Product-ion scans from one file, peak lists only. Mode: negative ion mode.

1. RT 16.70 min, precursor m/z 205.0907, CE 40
57.034 46
60.975 281
62.991 518
63.962 635
75.009 148
76.970 520
77.978 203
79.957 559
80.965 65
93.034 121
117.014 149
125.024 47
130.966 242
133.066 56
135.045 51
148.977 119
149.061 42
158.951 999
161.061 63
161.097 43
162.032 50
190.027 43

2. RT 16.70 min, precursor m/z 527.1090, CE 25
113.024 127
142.966 91
172.976 216
175.024 57
196.976 85
214.987 66
216.966 999
243.953 54
258.977 63
265.039 145
305.070 605
331.086 49
347.081 399
373.097 60
375.076 226
377.092 195
393.087 90
421.082 446

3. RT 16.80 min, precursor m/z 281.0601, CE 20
107.906 11
124.007 66
160.841 5
218.868 6
253.039 8
281.060 999

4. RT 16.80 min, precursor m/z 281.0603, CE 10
218.868 5
237.865 15
281.060 999

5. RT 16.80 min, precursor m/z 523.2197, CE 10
175.024 7
397.150 12
455.109 59
487.045 11
523.218 999

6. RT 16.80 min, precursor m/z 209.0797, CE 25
141.092 163
181.085 300
183.100 95
209.079 999

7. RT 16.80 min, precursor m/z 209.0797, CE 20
141.092 27
181.085 90
183.100 44
209.079 999

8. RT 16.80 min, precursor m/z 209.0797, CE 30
141.092 794
181.085 719
183.100 142
209.079 999

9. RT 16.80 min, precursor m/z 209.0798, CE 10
209.080 999
209.117 8

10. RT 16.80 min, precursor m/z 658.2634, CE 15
113.024 42
175.025 41
350.088 907
658.262 999

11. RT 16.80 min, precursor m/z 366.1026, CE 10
113.024 12
174.956 8
175.025 6
366.102 999

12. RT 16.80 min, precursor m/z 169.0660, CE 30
141.071 21
169.066 999

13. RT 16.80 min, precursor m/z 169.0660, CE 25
169.066 999

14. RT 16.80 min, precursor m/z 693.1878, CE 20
295.028 999

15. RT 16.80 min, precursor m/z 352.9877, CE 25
164.917 41
215.072 149
273.021 47
273.077 58
295.028 999

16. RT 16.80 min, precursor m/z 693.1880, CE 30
215.071 146
295.028 999

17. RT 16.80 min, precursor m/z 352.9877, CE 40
169.066 92
171.081 319
215.071 999
295.028 160

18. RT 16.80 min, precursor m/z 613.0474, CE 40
171.081 83
215.072 999
251.039 51
295.029 798

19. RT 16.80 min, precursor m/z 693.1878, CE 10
295.028 999

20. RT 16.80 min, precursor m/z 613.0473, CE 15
295.028 999
613.046 530

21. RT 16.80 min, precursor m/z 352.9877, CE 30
164.917 47
169.066 68
171.081 41
215.072 612
251.039 65
273.077 59
295.028 999

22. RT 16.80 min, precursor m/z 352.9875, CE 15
164.918 52
291.031 67
295.028 999
317.010 105
352.987 132

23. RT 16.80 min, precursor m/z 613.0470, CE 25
295.028 999

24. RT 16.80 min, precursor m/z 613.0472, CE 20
295.028 999
613.046 77

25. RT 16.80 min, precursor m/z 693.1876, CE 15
295.028 999

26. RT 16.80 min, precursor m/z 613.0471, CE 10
295.028 154
613.046 999

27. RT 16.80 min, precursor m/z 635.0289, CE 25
251.038 962
273.020 124
291.031 179
295.028 244
296.032 43
297.023 43
317.010 93
376.975 999
396.967 78
511.081 126
555.071 111

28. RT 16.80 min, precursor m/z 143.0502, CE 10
143.050 999
143.107 6

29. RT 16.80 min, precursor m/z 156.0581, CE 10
156.058 999

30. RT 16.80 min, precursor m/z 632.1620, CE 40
169.066 100
171.081 83
215.071 999
251.038 61
273.021 52
295.028 955

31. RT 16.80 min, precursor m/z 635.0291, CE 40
169.066 212
171.081 73
209.058 44
215.071 106
237.053 85
251.038 999
273.020 138
295.028 103

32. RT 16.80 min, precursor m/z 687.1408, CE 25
295.028 999

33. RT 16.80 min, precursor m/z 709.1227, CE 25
291.031 51
295.028 999
317.010 66

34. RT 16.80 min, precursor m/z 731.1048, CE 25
113.024 59
196.950 56
198.929 95
251.038 999
273.021 130
291.031 170
295.028 535
296.032 54
317.010 195
347.021 193
357.003 142
387.013 115
399.013 802
409.035 68
411.014 185
412.993 907
413.085 153
435.069 72
453.024 66
473.014 465
511.081 85
555.073 51

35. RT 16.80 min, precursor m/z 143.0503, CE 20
143.050 999

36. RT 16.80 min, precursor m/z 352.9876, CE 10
164.917 113
291.031 52
295.028 977
317.010 262
352.987 999

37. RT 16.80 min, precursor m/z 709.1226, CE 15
295.028 999
317.010 126
451.032 58
493.042 83
709.121 103

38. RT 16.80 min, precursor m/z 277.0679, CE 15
209.080 999
277.067 485

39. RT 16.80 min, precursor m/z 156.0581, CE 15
156.058 999

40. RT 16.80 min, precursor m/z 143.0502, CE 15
143.050 999
143.107 6

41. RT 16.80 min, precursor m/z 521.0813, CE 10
295.028 23
317.010 6
384.998 12
441.124 14
452.913 6
452.985 25
475.057 52
521.080 999

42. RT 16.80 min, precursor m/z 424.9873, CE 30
113.024 58
164.917 999
215.071 397
295.028 803
299.024 68
345.030 80

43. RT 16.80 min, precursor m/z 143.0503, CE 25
115.055 12
143.050 999

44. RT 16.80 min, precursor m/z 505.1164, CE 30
169.066 59
215.071 120
222.876 46
273.021 238
291.031 143
295.028 999
425.146 43

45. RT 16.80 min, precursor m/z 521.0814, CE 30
215.071 71
295.028 821
441.123 999

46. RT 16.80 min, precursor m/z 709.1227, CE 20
295.028 999
317.010 116

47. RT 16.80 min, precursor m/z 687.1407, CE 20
295.028 999

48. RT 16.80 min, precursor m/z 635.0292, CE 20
251.038 257
291.031 75
295.028 209
296.032 55
297.022 51
317.011 75
376.975 999
396.967 105
511.081 56
555.071 249
591.039 48
635.028 160

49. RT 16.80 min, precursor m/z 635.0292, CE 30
169.066 49
251.038 999
273.020 166
291.031 122
295.028 166
376.975 242
511.081 75

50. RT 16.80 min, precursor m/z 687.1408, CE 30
215.071 144
295.028 999

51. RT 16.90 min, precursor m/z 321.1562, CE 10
174.956 55
253.106 6
263.090 6
276.897 17
321.155 999

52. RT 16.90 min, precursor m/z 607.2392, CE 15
113.024 71
175.025 153
209.080 51
397.151 999
607.237 51

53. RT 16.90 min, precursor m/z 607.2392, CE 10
175.025 45
397.151 999
607.237 308

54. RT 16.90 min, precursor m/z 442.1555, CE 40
79.957 149
113.024 45
149.061 164
209.080 90
210.083 81
261.113 210
362.198 999
442.154 108

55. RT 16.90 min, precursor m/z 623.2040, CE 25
113.024 45
243.055 58
285.066 999
297.066 70
299.045 617
339.076 224
359.066 261
401.077 133
447.170 300
623.202 43

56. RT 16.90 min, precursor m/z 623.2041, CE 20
285.066 999
299.045 298
339.076 211
359.066 379
401.077 389
447.170 300
623.203 350

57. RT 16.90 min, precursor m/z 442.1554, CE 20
113.024 39
175.025 19
193.035 11
209.079 20
210.083 12
362.198 21
442.154 999

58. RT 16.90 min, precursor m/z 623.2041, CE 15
245.049 28
285.066 368
299.045 55
339.076 68
359.066 189
397.150 43
401.077 395
447.170 109
623.203 999

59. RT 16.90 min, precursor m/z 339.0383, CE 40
113.097 41
241.040 68
243.055 999
271.050 524

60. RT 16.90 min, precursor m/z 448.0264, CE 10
243.962 13
448.026 999

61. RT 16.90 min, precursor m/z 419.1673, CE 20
113.024 74
187.097 129
209.079 999
419.167 363

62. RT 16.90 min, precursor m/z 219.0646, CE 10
138.032 16
146.961 13
172.940 12
172.977 15
175.074 144
193.085 293
219.065 999

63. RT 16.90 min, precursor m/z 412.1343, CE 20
75.008 15
113.024 25
131.035 5
175.024 16
345.155 15
364.167 85
365.170 6
412.134 999

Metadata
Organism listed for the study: Homo sapiens
Project: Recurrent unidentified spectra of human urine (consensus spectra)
